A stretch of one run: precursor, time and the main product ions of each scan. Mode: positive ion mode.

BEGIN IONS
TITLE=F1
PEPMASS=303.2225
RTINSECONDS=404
89.0228 8
99.0102 5
113.0586 4
145.0859 100
146.0899 11
163.0992 4
173.0815 7
191.0944 4
193.2057 4
196.1242 4
201.1488 20
203.1504 5
END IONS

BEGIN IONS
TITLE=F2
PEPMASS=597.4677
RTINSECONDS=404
133.0854 66
134.0903 11
177.1125 57
178.1142 9
183.2100 23
221.1379 38
227.2392 17
265.1622 11
271.2624 15
309.1904 15
315.2874 17
327.1990 14
415.2529 100
416.2631 15
END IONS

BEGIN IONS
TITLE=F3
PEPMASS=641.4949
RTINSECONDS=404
133.0858 58
177.1110 85
183.2114 34
221.1388 40
271.2587 41
283.1685 19
309.1893 25
315.2892 26
325.1965 100
326.1987 25
337.1055 80
338.1061 20
459.2772 49
460.2810 19
END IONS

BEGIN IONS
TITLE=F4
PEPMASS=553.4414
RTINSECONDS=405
133.0856 68
134.0884 9
161.1137 9
177.1125 51
183.2091 37
221.1388 25
227.2354 10
265.1651 10
271.2628 19
283.1748 13
315.2895 27
327.2017 14
371.2260 100
372.2304 23
END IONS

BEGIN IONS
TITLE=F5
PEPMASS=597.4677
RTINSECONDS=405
133.0844 90
177.1123 100
183.2100 35
221.1388 40
227.2353 27
265.1661 32
271.2620 48
283.1763 29
315.2874 42
327.2028 29
353.2157 19
397.2521 18
415.2541 87
416.2570 39
END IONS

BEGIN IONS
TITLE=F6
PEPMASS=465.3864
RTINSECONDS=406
111.1135 5
133.0861 67
151.1042 5
177.1121 38
178.1187 13
183.2097 12
195.1266 7
221.1378 9
239.1497 10
240.1486 7
271.2633 9
283.1757 100
284.1771 24
428.7607 5
END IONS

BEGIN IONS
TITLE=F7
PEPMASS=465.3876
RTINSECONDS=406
127.1481 6
133.0851 67
151.0947 5
177.1118 43
178.1134 7
183.2093 23
195.1218 10
221.1371 17
222.1406 5
227.2398 6
239.1500 20
271.2648 13
283.1740 100
284.1798 18
END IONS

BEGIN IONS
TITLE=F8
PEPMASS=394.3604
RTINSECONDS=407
133.0851 18
177.1120 9
195.1225 100
196.1258 8
377.3251 65
378.3299 15
END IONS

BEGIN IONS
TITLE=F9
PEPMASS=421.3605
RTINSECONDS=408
113.1339 10
127.1461 5
133.0853 39
134.0862 5
151.0953 7
177.1117 17
195.1212 14
196.1269 5
239.1481 100
240.1515 17
315.2986 4
377.3231 6
END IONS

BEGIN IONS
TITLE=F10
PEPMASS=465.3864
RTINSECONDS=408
127.1472 6
133.0859 46
134.0888 7
177.1120 33
178.1102 8
183.2113 7
195.1229 11
199.1235 6
221.1365 9
239.1487 20
271.2619 13
283.1760 100
284.1781 18
315.2920 14
END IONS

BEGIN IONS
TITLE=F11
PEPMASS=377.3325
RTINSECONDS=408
107.0700 8
133.0861 25
134.0861 5
151.0979 5
177.1119 11
195.1224 100
196.1254 8
END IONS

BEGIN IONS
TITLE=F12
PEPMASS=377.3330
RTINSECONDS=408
133.0849 21
151.0971 9
177.1113 10
195.1224 100
196.1252 5
END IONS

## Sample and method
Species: Homo sapiens
Acquired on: maXis
Material: skin swab
Project: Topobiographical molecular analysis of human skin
